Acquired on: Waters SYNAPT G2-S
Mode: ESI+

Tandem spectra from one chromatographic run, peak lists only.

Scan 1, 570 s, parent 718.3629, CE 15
110.072 65
115.087 58
129.103 93
183.112 61
264.138 58
577.955 60
606.838 65
607.341 100
618.327 57
642.312 59
677.380 64
698.530 70
702.072 72
710.698 87

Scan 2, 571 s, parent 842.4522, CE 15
129.102 100
241.084 42
578.812 40
722.556 45
751.806 46
790.550 44
817.477 48
819.398 40
819.829 45
824.378 71
831.862 40
839.003 66
840.377 42
842.442 51

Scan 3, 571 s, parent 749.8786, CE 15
110.071 100
129.103 82
644.006 65
650.315 91
661.320 72
666.021 97
681.105 84
682.853 74
708.358 73
734.657 77
738.635 81
741.239 84
747.092 71
749.880 71

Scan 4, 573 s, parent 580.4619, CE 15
110.072 100
115.086 38
120.082 63
129.101 49
136.075 37
136.079 73
155.082 58
183.149 72
197.128 36
212.104 36
221.110 42
254.162 42
405.231 38
456.274 71

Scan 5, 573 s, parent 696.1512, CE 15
110.072 49
120.081 34
126.055 41
129.102 65
136.076 47
183.145 39
183.150 42
369.228 36
631.512 63
631.703 47
631.910 58
687.760 79
690.822 36
696.152 100

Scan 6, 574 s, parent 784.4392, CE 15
110.072 45
129.103 100
136.061 35
199.109 41
226.119 44
439.105 46
679.607 52
696.358 43
718.252 48
763.593 39
764.723 36
775.379 36
781.245 58
784.438 53

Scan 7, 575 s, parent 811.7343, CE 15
110.071 100
120.081 68
129.103 92
199.109 69
667.385 64
702.350 64
759.463 65
766.492 62
772.090 74
777.773 71
789.275 80
796.382 65
802.673 72
805.771 73

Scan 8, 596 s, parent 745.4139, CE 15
110.071 1
120.082 1
129.102 2
155.081 1
169.135 1
226.118 1
745.415 100

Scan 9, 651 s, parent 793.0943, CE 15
110.073 58
120.082 100
129.104 99
136.076 50
452.214 43
462.262 49
462.274 44
707.368 46
708.922 55
736.719 43
745.882 78
764.350 49
776.651 65
784.601 55

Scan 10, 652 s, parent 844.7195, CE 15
110.072 23
120.081 40
129.101 23
136.075 26
159.094 34
462.266 25
554.245 100
704.366 25
739.629 23
749.135 47
765.021 24
806.840 30
822.224 23
832.167 45

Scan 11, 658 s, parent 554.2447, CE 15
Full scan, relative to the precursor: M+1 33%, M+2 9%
184.075 6
210.147 4
262.253 7
313.272 7
482.205 6
500.205 16
500.214 46
501.214 17
518.221 15
519.227 20
536.229 35
536.242 16
537.236 10
554.247 100

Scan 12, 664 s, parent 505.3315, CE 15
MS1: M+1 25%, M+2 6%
343.212 1
487.260 1
487.322 1
505.332 100

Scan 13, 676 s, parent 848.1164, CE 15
101.072 38
110.073 58
120.082 100
129.102 57
136.077 70
764.506 27
793.013 42
805.867 27
825.656 42
830.170 26
832.353 32
834.118 50
836.858 35
841.507 62

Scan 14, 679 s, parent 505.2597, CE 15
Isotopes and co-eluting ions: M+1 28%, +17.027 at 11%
103.058 2
103.097 2
107.958 2
120.082 2
120.936 2
133.854 2
138.146 1
138.850 2
148.005 4
181.969 2
241.783 1
294.967 2
347.092 5
505.259 100

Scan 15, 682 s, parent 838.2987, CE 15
110.073 100
129.103 68
136.077 98
680.038 71
681.071 62
713.223 59
718.099 52
770.203 54
784.437 51
788.573 57
796.879 66
806.852 62
811.379 64
812.952 54

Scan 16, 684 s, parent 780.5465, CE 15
136.077 7
146.979 9
184.074 100
185.077 8
207.114 6
422.837 6
575.500 12
597.484 51
598.476 11
598.491 26
721.470 24
721.488 7
722.479 9
780.546 92

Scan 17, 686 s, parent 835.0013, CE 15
110.072 50
120.082 57
136.075 51
629.995 62
729.369 54
771.899 47
772.627 70
784.151 46
812.407 46
814.365 47
815.290 69
818.736 55
819.215 53
820.889 100

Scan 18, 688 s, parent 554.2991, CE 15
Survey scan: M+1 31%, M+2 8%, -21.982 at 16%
155.011 9
186.184 10
451.241 40
467.233 100
468.236 33
469.228 8
475.339 18
480.265 34
512.325 11
517.200 14
518.197 18
518.208 13
520.197 11
554.293 17

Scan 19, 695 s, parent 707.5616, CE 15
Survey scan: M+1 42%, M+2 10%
141.105 54
184.071 55
284.312 45
292.113 100
359.233 48
419.222 68
452.228 47
507.250 42
531.268 43
647.317 43
665.293 45
669.038 45
681.973 46
703.998 45

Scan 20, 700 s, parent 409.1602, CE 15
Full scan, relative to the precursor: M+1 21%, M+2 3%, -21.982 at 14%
289.105 1
409.161 100

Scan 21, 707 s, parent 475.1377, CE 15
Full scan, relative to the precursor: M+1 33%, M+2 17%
105.069 4
125.000 3
133.101 5
147.121 3
149.130 4
157.100 7
173.132 4
184.075 5
245.116 3
267.174 4
271.064 5
314.234 5
443.454 3
475.139 100

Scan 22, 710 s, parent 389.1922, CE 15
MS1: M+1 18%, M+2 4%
110.071 16
110.075 6
163.014 7
175.017 7
179.036 11
186.104 9
223.780 9
275.173 10
292.201 6
293.188 7
302.186 18
337.021 21
376.258 100
389.189 17

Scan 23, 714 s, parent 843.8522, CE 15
104.076 36
105.980 39
120.080 84
129.104 49
172.114 76
173.152 47
179.048 38
184.073 72
218.102 37
242.201 64
762.022 44
796.436 45
825.780 40
843.856 100

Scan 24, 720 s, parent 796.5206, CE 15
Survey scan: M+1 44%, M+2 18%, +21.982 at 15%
184.073 19
409.171 27
409.181 7
410.178 10
575.491 6
613.461 6
613.477 8
737.448 91
738.443 21
738.459 14
738.471 8
739.446 11
739.461 10
796.521 100

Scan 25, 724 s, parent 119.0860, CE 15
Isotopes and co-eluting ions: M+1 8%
102.035 100

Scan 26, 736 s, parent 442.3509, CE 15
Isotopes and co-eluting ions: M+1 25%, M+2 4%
133.076 4
144.095 5
144.103 5
147.117 6
155.053 4
159.120 6
165.046 7
184.076 7
222.001 4
232.097 4
245.186 4
246.227 4
329.190 4
442.350 100

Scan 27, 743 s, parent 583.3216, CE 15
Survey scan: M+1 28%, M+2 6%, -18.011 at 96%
104.107 6
155.010 75
317.062 4
341.304 100
342.308 23
343.315 3
421.269 7
457.228 7
457.236 6
516.305 4

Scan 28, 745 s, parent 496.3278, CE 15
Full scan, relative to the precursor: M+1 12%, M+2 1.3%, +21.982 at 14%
104.108 22
105.111 7
125.000 20
166.063 5
184.073 100
185.076 30
186.076 7
186.080 5
312.260 4
477.315 9
478.316 3
496.330 8

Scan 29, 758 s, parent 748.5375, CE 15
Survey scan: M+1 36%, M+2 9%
117.090 3
131.069 3
133.087 26
177.110 13
184.074 19
273.241 3
315.924 3
625.445 3
718.319 2
731.512 32
732.515 22
733.517 3
734.371 2
748.537 100

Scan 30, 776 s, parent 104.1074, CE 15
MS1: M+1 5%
104.107 100

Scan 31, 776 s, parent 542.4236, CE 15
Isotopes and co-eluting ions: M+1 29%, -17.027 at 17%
104.107 27
125.000 17
133.087 3
146.982 4
166.063 4
184.073 100
339.288 6
361.273 8
485.262 18
486.266 4
528.337 6
528.348 4

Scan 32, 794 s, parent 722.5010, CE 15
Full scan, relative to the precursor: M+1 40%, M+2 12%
146.980 18
146.985 19
184.073 99
305.139 15
540.474 12
575.504 21
576.501 17
576.519 16
577.508 13
597.477 38
597.489 59
598.485 100
599.497 20
722.504 17

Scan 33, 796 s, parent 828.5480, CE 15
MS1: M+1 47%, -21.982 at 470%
125.000 5
146.982 10
184.074 74
185.077 3
623.500 10
624.503 4
645.482 79
646.486 40
647.477 4
647.493 8
769.473 46
770.478 25
771.486 5
828.547 100

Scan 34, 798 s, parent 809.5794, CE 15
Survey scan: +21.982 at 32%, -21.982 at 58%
125.001 7
184.073 100
185.077 12
186.078 6
809.581 7

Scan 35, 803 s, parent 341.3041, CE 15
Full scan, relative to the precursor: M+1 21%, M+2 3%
141.068 11
143.087 13
145.066 12
170.102 13
182.077 13
218.196 11
226.108 15
229.096 14
240.241 14
280.266 21
285.149 11
285.282 11
298.276 18
341.303 100

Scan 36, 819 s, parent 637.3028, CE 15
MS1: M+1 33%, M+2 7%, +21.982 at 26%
147.116 14
163.014 6
337.023 52
393.085 33
469.110 10
469.119 14
525.172 26
525.185 32
526.183 15
527.181 6
581.240 100
582.235 12
582.248 25
637.301 24

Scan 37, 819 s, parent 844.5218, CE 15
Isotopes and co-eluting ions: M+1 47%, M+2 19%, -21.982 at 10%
184.073 4
623.500 2
661.444 3
661.462 8
661.481 4
662.456 2
662.475 5
785.449 69
786.451 36
787.452 13
844.521 100

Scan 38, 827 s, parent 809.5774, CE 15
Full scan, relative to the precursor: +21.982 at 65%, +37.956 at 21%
125.000 7
184.073 100
185.077 14
186.078 4
809.577 7

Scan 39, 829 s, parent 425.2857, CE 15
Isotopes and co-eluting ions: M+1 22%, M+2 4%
105.070 36
109.098 22
143.085 37
145.065 52
147.068 33
161.130 26
165.094 36
189.160 25
194.044 35
301.201 41
323.303 30
386.930 36
386.948 38
425.285 100

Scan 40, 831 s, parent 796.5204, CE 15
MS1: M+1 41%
125.000 3
184.073 57
185.077 4
575.500 4
613.453 4
617.453 19
671.497 8
672.499 7
737.447 65
738.452 29
739.451 11
741.438 7
741.455 3
796.520 100

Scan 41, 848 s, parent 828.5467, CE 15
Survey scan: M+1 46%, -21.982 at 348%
146.982 8
184.073 37
513.234 3
623.499 10
624.502 4
644.470 8
645.482 94
646.485 44
647.491 11
769.473 53
770.476 27
771.483 6
828.547 100

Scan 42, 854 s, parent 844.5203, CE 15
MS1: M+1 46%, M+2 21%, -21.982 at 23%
184.074 4
623.499 3
661.461 11
662.465 5
663.495 3
784.424 2
784.438 8
785.447 75
786.451 38
787.439 4
787.456 12
844.521 100

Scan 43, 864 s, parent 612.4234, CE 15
293.072 23
293.079 24
356.070 28
387.105 30
387.117 58
388.114 53
443.182 30
444.183 37
499.230 55
499.239 56
500.246 100
501.243 25
556.296 22
556.314 27

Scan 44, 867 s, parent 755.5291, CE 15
125.000 6
184.074 100
185.077 3

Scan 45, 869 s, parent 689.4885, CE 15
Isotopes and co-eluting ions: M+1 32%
102.067 24
124.080 27
125.000 13
131.069 11
133.086 100
177.108 13
177.114 35
184.071 40
184.077 33
199.127 7
441.260 7
568.860 7
680.977 21
689.493 34

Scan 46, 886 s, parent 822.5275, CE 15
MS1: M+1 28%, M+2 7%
125.001 4
184.073 58
185.076 7
638.458 10
643.465 8
761.447 15
762.452 83
763.452 65
764.441 8
764.461 13
765.463 6
767.461 5
820.522 15
822.528 100

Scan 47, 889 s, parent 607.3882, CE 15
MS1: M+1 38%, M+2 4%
327.077 69
328.082 14
383.139 52
384.144 11
439.201 65
440.205 19
495.264 100
496.267 29
497.268 5
551.326 27
552.328 9
607.390 6

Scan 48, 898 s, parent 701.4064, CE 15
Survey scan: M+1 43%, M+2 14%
125.001 7
184.073 56
185.078 3
439.198 3
439.211 2
495.250 2
495.267 4
537.484 2
538.491 2
551.322 3
663.461 2
701.406 100

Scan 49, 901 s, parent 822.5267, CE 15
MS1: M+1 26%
125.000 5
184.073 59
185.077 7
638.458 8
643.468 8
761.449 15
762.451 77
763.452 57
764.442 7
764.459 14
765.479 9
767.454 5
820.521 13
822.528 100

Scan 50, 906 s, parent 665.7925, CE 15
133.087 61
177.112 34
283.261 68
311.294 47
328.079 35
439.204 35
440.198 31
440.210 48
485.199 43
496.267 100
497.269 65
552.332 41
553.333 30
608.390 45

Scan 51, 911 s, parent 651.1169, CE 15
124.084 48
133.087 86
151.145 59
175.022 50
184.075 100
221.084 46
265.012 61
281.247 49
312.793 44
355.282 54
367.314 43
370.270 50
370.329 43
603.901 43

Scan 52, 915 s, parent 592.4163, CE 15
120.967 12
124.080 21
133.103 17
187.152 13
265.011 22
281.051 14
283.019 100
310.310 22
313.269 53
313.275 87
314.273 26
415.220 45
433.235 16
466.292 14

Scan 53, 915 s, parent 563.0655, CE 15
107.050 32
117.096 21
133.083 28
133.087 45
155.014 25
184.075 52
193.015 72
253.016 25
254.984 23
282.277 100
310.312 73
341.302 62
489.216 21
519.847 27

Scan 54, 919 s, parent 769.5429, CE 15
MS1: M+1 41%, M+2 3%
125.000 9
146.981 4
184.073 100
341.303 7
627.531 14
628.525 5
628.542 8
645.481 21
646.477 4
646.490 6
711.426 9
711.445 4
712.438 5
769.546 10

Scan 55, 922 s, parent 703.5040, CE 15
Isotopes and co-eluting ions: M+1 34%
125.000 7
133.087 5
177.111 4
184.073 100
185.077 6
283.264 8
703.510 5

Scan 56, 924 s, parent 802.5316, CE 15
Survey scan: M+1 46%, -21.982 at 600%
125.000 7
146.982 10
184.074 100
313.273 7
597.486 8
619.467 90
620.471 39
621.481 34
622.483 8
743.459 46
744.461 21
745.471 16
746.476 5
802.531 92

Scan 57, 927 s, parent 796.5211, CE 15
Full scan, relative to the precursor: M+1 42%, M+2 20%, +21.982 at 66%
162.956 3
184.073 13
575.503 4
613.455 5
737.447 64
738.450 29
739.452 12
740.453 2
796.521 100

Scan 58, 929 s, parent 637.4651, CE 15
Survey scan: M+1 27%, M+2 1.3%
147.079 24
198.976 74
265.006 26
267.031 25
283.013 43
286.986 27
286.994 29
312.301 26
319.137 36
339.283 87
459.244 27
461.204 100
461.213 42
463.214 67

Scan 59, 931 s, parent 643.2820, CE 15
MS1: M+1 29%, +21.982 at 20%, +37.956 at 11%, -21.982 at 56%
203.054 3
265.007 14
283.018 43
286.990 34
361.273 3
401.258 4
401.269 3
463.219 88
464.223 16
465.234 40
466.232 7
466.244 3
481.230 11
643.282 100

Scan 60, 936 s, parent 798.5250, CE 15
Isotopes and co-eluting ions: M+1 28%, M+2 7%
125.000 3
162.954 4
184.074 35
576.508 6
619.468 27
737.447 13
738.452 71
739.436 12
739.453 51
740.447 13
740.465 8
743.456 13
796.525 12
798.526 100

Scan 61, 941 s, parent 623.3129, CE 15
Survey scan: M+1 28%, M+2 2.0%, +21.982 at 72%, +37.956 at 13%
261.123 14
265.009 12
283.019 66
301.010 14
331.967 17
341.298 23
341.309 24
357.044 12
387.997 12
443.252 79
445.202 17
461.268 17
527.386 21
623.311 100

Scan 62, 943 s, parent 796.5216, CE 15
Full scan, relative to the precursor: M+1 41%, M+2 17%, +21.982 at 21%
184.073 6
575.498 3
613.456 5
614.474 2
736.431 3
737.448 71
738.452 30
739.454 12
796.521 100

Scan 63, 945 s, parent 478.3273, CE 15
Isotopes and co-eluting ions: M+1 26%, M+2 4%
102.927 14
118.920 40
119.085 13
125.001 44
136.932 87
163.015 28
166.064 17
192.960 28
341.301 16
343.191 21
343.200 22
419.251 19
419.261 20
478.329 100

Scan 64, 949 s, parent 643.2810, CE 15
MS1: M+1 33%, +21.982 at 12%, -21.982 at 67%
171.112 8
203.054 5
265.008 20
283.011 7
283.018 31
286.988 16
361.270 6
463.218 56
464.221 8
465.227 10
465.236 25
481.231 10
547.352 6
643.281 100

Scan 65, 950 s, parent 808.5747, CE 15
125.000 10
184.073 100
185.080 6
557.729 5
623.499 27
623.512 7
624.499 15
624.510 9
625.503 5
625.517 6
748.493 9
749.498 9
776.623 6
808.574 25

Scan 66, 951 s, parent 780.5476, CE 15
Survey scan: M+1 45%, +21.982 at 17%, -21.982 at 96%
108.921 5
125.000 7
146.982 8
184.073 100
185.076 3
575.503 14
597.472 13
597.484 45
598.488 15
599.490 5
721.476 36
722.481 9
723.491 4
780.547 81

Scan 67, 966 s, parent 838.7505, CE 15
110.072 100
129.102 52
147.077 38
169.135 35
787.496 38
791.393 42
791.958 35
811.578 49
820.709 39
824.352 68
825.202 50
825.911 42
827.542 51
831.929 67

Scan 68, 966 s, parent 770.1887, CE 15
110.072 100
120.079 52
129.104 100
682.330 37
705.291 72
713.837 42
731.973 65
733.264 70
741.750 44
749.028 37
754.625 44
754.793 50
755.978 44
756.882 42

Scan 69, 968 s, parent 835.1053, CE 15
110.073 100
129.104 82
136.077 82
597.304 61
656.031 56
671.844 50
685.738 48
751.107 60
755.570 56
795.009 62
799.337 83
806.075 72
818.379 48
832.911 45

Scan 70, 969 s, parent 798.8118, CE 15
110.073 85
129.104 51
231.040 60
235.123 69
235.204 51
643.092 66
709.776 67
722.662 52
756.379 70
757.759 100
770.587 60
777.565 48
783.381 58
789.659 60

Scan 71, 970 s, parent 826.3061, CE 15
110.071 94
129.105 78
639.233 58
678.099 100
685.512 78
738.478 62
767.132 55
768.346 53
775.546 60
790.136 70
794.567 98
806.479 53
815.402 74
822.693 59

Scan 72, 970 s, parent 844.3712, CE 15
110.071 97
120.079 100
557.755 65
623.968 67
707.359 71
716.518 71
725.944 68
751.877 64
768.483 76
786.429 61
787.052 90
803.694 86
823.288 89
829.242 81

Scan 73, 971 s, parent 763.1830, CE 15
110.071 100
129.067 39
129.105 82
569.442 47
569.883 47
679.103 57
700.603 46
713.093 54
714.483 39
741.376 52
748.755 40
749.032 40
749.516 65
759.361 42

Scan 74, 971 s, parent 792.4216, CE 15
110.073 37
120.083 100
129.104 63
136.077 67
344.179 37
525.018 34
699.341 38
705.995 35
712.715 87
739.189 42
754.857 64
767.835 48
780.222 37
787.928 72

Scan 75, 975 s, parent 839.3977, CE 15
129.102 100
460.222 46
525.349 46
621.342 54
726.085 64
737.350 96
739.100 57
760.365 47
775.380 61
783.692 90
788.904 51
807.887 62
828.239 66
832.387 54

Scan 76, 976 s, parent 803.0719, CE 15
129.107 35
184.074 100
209.057 33
420.878 39
489.711 37
593.641 45
619.456 33
621.490 53
667.580 33
672.451 49
685.622 35
698.768 35
774.365 35
799.092 37

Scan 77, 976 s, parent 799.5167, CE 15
356.192 63
453.002 70
520.866 62
541.911 61
543.900 57
617.290 98
619.463 100
708.325 57
729.367 80
743.617 72
744.349 69
747.820 58
752.035 94
776.147 89

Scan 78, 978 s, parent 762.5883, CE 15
183.124 46
204.075 34
206.148 98
229.136 32
251.761 41
555.596 33
594.785 72
640.825 61
664.208 39
685.021 34
706.617 67
724.840 51
725.844 49
739.490 100

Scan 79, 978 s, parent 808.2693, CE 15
138.128 63
195.113 67
294.154 61
342.836 66
401.111 85
426.217 61
446.201 63
483.662 66
495.828 100
518.396 73
544.964 100
558.961 86
647.317 96
721.200 89

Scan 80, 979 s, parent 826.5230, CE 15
143.079 54
274.120 82
314.252 57
325.151 59
338.220 61
347.170 75
436.744 53
629.799 100
662.522 61
706.765 62
739.779 76
769.002 67
814.831 53
822.387 73

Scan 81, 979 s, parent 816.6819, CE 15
316.805 70
377.173 49
509.119 62
531.178 41
591.295 51
624.395 49
688.867 94
689.711 51
728.177 97
753.317 50
756.293 100
781.313 52
788.299 57
795.864 53

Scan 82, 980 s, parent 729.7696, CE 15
130.029 49
168.064 42
168.100 46
429.246 46
485.055 60
516.181 100
525.276 48
543.258 74
544.696 46
555.930 42
582.157 67
593.944 44
610.614 57
616.337 55

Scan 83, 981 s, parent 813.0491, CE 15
164.096 64
197.052 81
265.960 47
289.358 71
354.806 50
598.255 50
667.514 100
702.364 50
720.575 50
730.375 59
747.564 79
772.878 50
780.000 50
780.192 80

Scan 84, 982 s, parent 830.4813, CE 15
121.874 41
227.003 27
279.000 74
321.011 43
352.398 28
468.007 40
519.444 29
623.787 28
638.848 27
785.368 65
799.687 100
801.463 49
806.850 35
826.241 29

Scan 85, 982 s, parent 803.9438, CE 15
131.096 29
184.073 69
308.194 26
368.773 29
532.805 29
620.464 31
632.818 32
660.031 36
748.850 37
750.874 33
752.883 27
760.753 100
780.202 42
790.867 26

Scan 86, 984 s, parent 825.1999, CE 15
366.151 62
409.169 74
530.956 55
589.059 69
643.475 81
645.250 59
664.365 64
675.753 64
678.258 72
726.529 60
761.887 60
764.737 100
789.044 83
822.622 79

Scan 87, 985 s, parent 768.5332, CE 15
327.155 70
457.241 100
493.345 56
522.994 78
529.036 85
581.456 69
610.381 61
664.730 72
676.951 83
683.604 89
712.755 61
714.030 93
746.361 89
766.355 61

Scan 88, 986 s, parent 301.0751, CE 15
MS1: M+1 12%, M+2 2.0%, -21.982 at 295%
125.105 30
128.873 54
129.881 32
130.880 50
157.896 43
172.860 100
173.863 53
173.892 33
190.879 30
200.842 32
201.892 35
218.899 30
235.731 45
258.860 31

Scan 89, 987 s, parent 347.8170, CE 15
136.062 19
156.892 7
185.829 5
204.833 100
205.833 10
205.839 15
206.826 5
212.822 8
214.843 5
222.843 17
228.898 6
251.826 5
257.820 11
266.833 25

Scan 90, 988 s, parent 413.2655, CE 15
144.933 36
188.858 30
205.844 37
248.828 32
249.836 33
261.771 38
264.798 57
265.810 100
283.817 32
311.808 40
311.826 37
333.814 42
334.761 40
363.771 35

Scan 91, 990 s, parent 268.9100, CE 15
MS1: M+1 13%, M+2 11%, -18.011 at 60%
113.980 52
121.101 38
123.925 43
128.895 100
132.904 39
140.915 40
142.903 51
167.881 37
173.861 54
182.872 75
206.888 54
210.877 49
212.877 34
214.863 41
